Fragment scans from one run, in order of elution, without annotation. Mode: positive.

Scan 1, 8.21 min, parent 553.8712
(133.0848,8); (177.1137,10); (199.0936,6); (465.2473,6); (551.3533,100); (552.3571,48)

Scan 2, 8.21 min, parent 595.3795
(595.3787,100)

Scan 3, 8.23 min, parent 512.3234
(133.0877,8); (144.0767,2); (177.1131,5); (188.1041,3); (289.1624,3); (333.1863,5); (377.2158,3); (413.2852,2);
(419.2236,3); (463.2541,2); (509.3203,6); (509.8170,3); (510.3222,2); (512.3235,100)

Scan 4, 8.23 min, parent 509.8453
(133.0875,16); (144.0777,14); (155.0984,7); (166.0910,8); (177.1117,13); (195.1285,4); (221.1356,4); (233.0708,3);
(243.1216,4); (289.1584,6); (333.1867,12); (334.1945,3); (371.2351,3); (375.1889,5); (385.3008,3); (433.1906,3);
(481.2677,6); (487.3017,5); (507.3269,100); (508.3294,42)

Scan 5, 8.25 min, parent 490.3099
(133.0866,4); (144.0773,6); (166.0894,4); (177.1110,4); (188.1049,2); (221.1381,2); (233.0667,2); (289.1624,3);
(333.1876,6); (375.1999,3); (377.2086,3); (399.2581,3); (419.2248,2); (421.2409,3); (481.2625,2); (482.2448,2);
(487.3040,6); (487.3572,8); (487.8061,3); (488.2958,3); (488.3613,5); (490.3091,100)

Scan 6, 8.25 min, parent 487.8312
(133.0863,100); (144.0768,85); (166.0902,34); (177.1120,81); (178.1148,25); (221.1383,73); (233.0683,27); (265.1622,25);
(277.1013,22); (289.1627,69); (333.1882,62); (334.1935,25); (375.1985,28); (377.2135,23); (399.2662,29); (463.2409,33);
(481.2638,31); (485.3499,31)

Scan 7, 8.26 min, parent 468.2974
(133.0884,10); (144.0774,3); (166.0897,4); (177.1118,10); (199.1006,3); (219.1049,3); (289.1619,4); (333.1824,9);
(377.2157,4); (385.1769,4); (419.2184,3); (421.2281,4); (437.2411,3); (463.2600,4); (465.2838,10); (465.7887,8);
(466.3026,3); (468.2968,100)

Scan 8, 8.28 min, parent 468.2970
(133.0842,12); (144.0775,7); (166.0923,6); (177.1117,4); (221.1444,3); (261.1347,3); (289.1616,6); (333.1883,8);
(334.1884,3); (377.2138,7); (385.1786,5); (443.2968,4); (465.3025,8); (465.7860,9); (466.2975,6); (468.2974,100)

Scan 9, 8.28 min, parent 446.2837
(133.0860,8); (144.0737,5); (175.0941,4); (177.1122,6); (178.1151,4); (188.1075,4); (289.1726,4); (333.1862,4);
(377.2112,7); (443.2726,7); (443.3332,20); (443.7755,7); (444.2789,4); (444.3323,6); (446.2844,100)

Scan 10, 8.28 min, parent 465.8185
(127.0375,3); (133.0871,5); (144.0775,5); (166.0896,2); (177.1124,3); (199.0955,4); (215.0906,3); (233.0674,3);
(289.1567,3); (333.1836,5); (337.1605,4); (338.1696,2); (377.2057,4); (378.2071,3); (463.3022,100); (464.3056,48)

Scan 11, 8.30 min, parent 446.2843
(144.0822,8); (177.1135,6); (221.1310,6); (333.1921,8); (443.2742,8); (443.3283,43); (443.7706,9); (444.2716,10);
(444.3373,22); (446.2839,100)

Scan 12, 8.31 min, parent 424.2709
(233.0712,6); (289.1577,5); (309.2769,35); (333.1860,6); (385.1776,8); (421.2655,6); (421.7659,11); (422.2770,5);
(424.2683,100)

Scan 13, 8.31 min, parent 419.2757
(133.0869,2); (144.0800,2); (251.0777,2); (277.0935,2); (293.1354,4); (297.2770,11); (298.2819,6); (321.1206,2);
(395.1751,2); (399.2462,4); (419.2756,100)

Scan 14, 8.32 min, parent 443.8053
(133.0872,45); (283.2595,100); (421.2670,37); (441.3174,36)

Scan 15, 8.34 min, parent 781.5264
(781.5266,100)

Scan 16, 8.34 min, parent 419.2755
(293.1372,11); (297.2792,62); (298.2809,46); (416.3675,5); (417.3728,6); (419.2759,100)

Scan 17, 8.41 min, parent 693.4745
(605.4318,1); (693.4741,100)

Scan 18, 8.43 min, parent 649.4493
(649.3265,1); (649.4482,100)

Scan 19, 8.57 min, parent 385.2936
(297.2786,16); (298.2819,3); (385.2930,100)

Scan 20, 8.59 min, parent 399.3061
(283.2549,3); (309.2782,16); (310.2829,3); (341.2643,2); (399.3060,100)

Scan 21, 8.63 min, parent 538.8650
(133.0869,93); (144.0772,67); (166.0916,61); (177.1127,50); (188.1054,48); (283.2641,49); (289.1623,52); (340.3229,100);
(377.2106,49); (516.3281,37)

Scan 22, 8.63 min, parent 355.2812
(189.0701,5); (297.2798,6); (353.3545,15); (355.2807,100)

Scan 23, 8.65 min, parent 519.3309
(133.0853,5); (162.9883,4); (177.1087,5); (221.1372,4); (333.1875,10); (359.2060,4); (377.2188,5); (378.2189,4);
(419.2226,4); (516.8251,7); (517.3734,34); (519.3303,100)

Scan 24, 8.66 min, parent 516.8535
(133.0846,38); (144.0750,26); (177.1109,25); (187.1331,66); (283.2607,100); (284.2626,59); (289.1592,21); (333.1920,32);
(377.2112,23); (514.4429,32)

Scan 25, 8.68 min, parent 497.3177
(144.0772,3); (166.0906,4); (177.1111,4); (289.1631,3); (333.1870,3); (377.2148,3); (494.3069,6); (494.8108,6);
(497.3167,100)

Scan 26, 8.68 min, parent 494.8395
(133.0882,100); (144.0776,68); (166.0869,32); (177.1128,44); (188.1010,36); (289.1613,33); (333.1936,42); (377.2072,38);
(421.2301,36); (481.2560,34)

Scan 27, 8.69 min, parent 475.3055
(133.0877,16); (144.0761,5); (166.0956,4); (177.1146,5); (311.2938,17); (312.2993,6); (333.1886,7); (377.2148,6);
(472.2957,5); (473.3445,34); (475.3029,100)

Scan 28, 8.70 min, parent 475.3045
(133.0882,12); (144.0786,4); (166.0875,5); (177.1132,5); (221.1364,5); (311.2970,20); (333.1897,8); (377.2134,7);
(437.2349,7); (472.3010,7); (472.8002,10); (473.3403,32); (475.3026,100)

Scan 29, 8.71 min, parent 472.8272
(133.0872,54); (144.0743,31); (173.0799,36); (177.1135,63); (189.0393,33); (199.0988,23); (289.1640,43); (311.2929,100);
(333.1857,32); (377.2166,29); (419.2249,30); (471.2351,61)

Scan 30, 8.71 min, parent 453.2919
(133.0856,7); (144.0768,6); (177.1125,10); (221.1417,6); (333.1875,5); (377.2115,7); (450.2851,8); (450.7862,5);
(453.2906,100)

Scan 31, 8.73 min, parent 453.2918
(133.0859,9); (177.1134,11); (333.1945,12); (369.3035,8); (453.2920,100)

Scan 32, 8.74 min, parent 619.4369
(619.4378,100)

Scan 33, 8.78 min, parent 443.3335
(309.2775,12); (310.2840,2); (311.2934,3); (443.3334,100)

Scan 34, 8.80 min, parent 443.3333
(309.2793,13); (310.2797,4); (311.2963,6); (323.2913,3); (443.3330,100)

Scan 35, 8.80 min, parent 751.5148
(751.5153,100)

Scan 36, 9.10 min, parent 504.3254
(133.0861,5); (144.0778,4); (166.0893,4); (289.1614,4); (333.1881,4); (375.1991,6); (377.2148,7); (399.2625,3);
(481.2530,6); (482.2647,3); (502.3394,4); (504.3244,100)

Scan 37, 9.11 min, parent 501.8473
(133.0869,100); (144.0771,69); (177.1110,61); (188.1030,43); (289.1614,32); (331.1813,41); (333.1931,55); (377.2166,44);
(413.2808,35); (421.2447,41); (465.2734,40); (481.2685,40)

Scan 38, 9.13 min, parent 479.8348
(133.0872,100); (144.0779,47); (166.0917,42); (177.1134,98); (221.1415,39); (277.0885,32); (289.1564,30); (333.1915,62);
(334.1898,55); (369.2936,25); (375.1941,24); (377.2120,81); (399.2624,26); (421.2342,26); (443.2968,30); (463.2469,25)

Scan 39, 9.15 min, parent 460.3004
(177.1156,8); (289.1635,5); (333.1836,8); (457.2899,4); (457.7829,8); (458.2952,6); (460.2975,100)

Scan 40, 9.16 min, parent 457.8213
(133.0854,74); (144.0797,38); (177.1149,100); (221.1425,37); (309.2797,66)

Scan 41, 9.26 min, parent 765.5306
(765.5287,100)

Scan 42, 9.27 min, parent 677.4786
(677.4772,100)

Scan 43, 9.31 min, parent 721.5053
(720.1025,4); (720.4427,5); (721.5034,100)

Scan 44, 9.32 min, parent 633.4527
(633.4525,100)

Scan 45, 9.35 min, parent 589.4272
(411.3535,3); (589.4260,100)

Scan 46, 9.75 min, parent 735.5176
(133.0915,4); (735.5201,100)

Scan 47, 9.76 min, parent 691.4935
(691.4932,100)

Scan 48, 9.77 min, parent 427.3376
(339.3228,12); (427.3370,100)

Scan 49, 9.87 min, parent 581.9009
(133.0871,61); (144.0785,58); (166.0913,51); (177.1138,28); (188.1022,19); (199.1347,60); (221.1404,48); (283.2618,100);
(311.2961,75); (312.3047,16); (333.1873,20); (377.2209,27)

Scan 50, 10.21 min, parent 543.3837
(543.3825,100)

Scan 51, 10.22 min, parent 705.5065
(705.5086,100)

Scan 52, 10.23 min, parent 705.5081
(705.5084,100)

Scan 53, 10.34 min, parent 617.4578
(177.1106,2); (617.4571,100)

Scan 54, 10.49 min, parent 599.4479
(597.4006,3); (599.4489,100)

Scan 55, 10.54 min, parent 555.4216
(553.4025,3); (555.4204,100)

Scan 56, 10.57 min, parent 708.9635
(133.0847,11); (144.0799,9); (177.1145,14); (188.1046,7); (210.1106,7); (708.9602,100)

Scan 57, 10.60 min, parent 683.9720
(133.0862,69); (134.0885,22); (144.0759,77); (166.0904,85); (177.1153,100); (188.1004,29); (221.1427,32); (333.1844,29);
(377.2129,30); (421.2337,28)

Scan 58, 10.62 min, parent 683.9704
(133.0877,100); (144.0781,46); (166.0909,41); (177.1125,51); (210.1141,44); (232.1341,39); (333.1862,41); (353.2114,45);
(377.2097,48); (463.2441,55)

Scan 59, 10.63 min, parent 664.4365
(133.0865,8); (144.0750,6); (166.0923,4); (177.1135,10); (377.2069,5); (421.2408,4); (471.3346,5); (664.4351,100)

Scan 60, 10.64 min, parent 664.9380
(133.0855,8); (144.0785,7); (166.0911,8); (177.1138,5); (188.1042,6); (232.1303,7); (377.2081,5); (421.2332,6);
(664.9354,100)

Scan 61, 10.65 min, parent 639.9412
(102.0685,33); (133.0873,100); (144.0757,59); (166.0893,59); (177.1126,69); (188.1072,36); (221.1366,58); (255.2272,26);
(289.1634,28); (377.2151,47); (421.2408,31); (469.3521,26); (613.3414,27)

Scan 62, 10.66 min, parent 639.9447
(133.0874,100); (144.0782,71); (166.0903,71); (177.1121,66); (178.1159,23); (188.1025,49); (221.1395,26); (333.1835,32);
(377.2123,43); (421.2404,22); (471.3271,19)

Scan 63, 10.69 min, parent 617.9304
(122.0600,37); (133.0878,70); (144.0768,83); (166.0893,100); (177.1114,77); (178.1125,24); (188.1049,40); (221.1371,43);
(289.1558,27); (333.1954,25); (377.2166,47); (419.2335,34); (421.2384,43); (471.3285,29); (513.3785,31); (515.3499,24);
(595.3326,25); (615.4371,76)

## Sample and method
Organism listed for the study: Homo sapiens
Mass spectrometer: maXis
Preparation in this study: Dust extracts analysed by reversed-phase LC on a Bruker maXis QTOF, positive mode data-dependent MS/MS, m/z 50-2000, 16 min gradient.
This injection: material: child mattress dust; health: no asthma
Study: Mattress Dust
Tags: asthma
Repository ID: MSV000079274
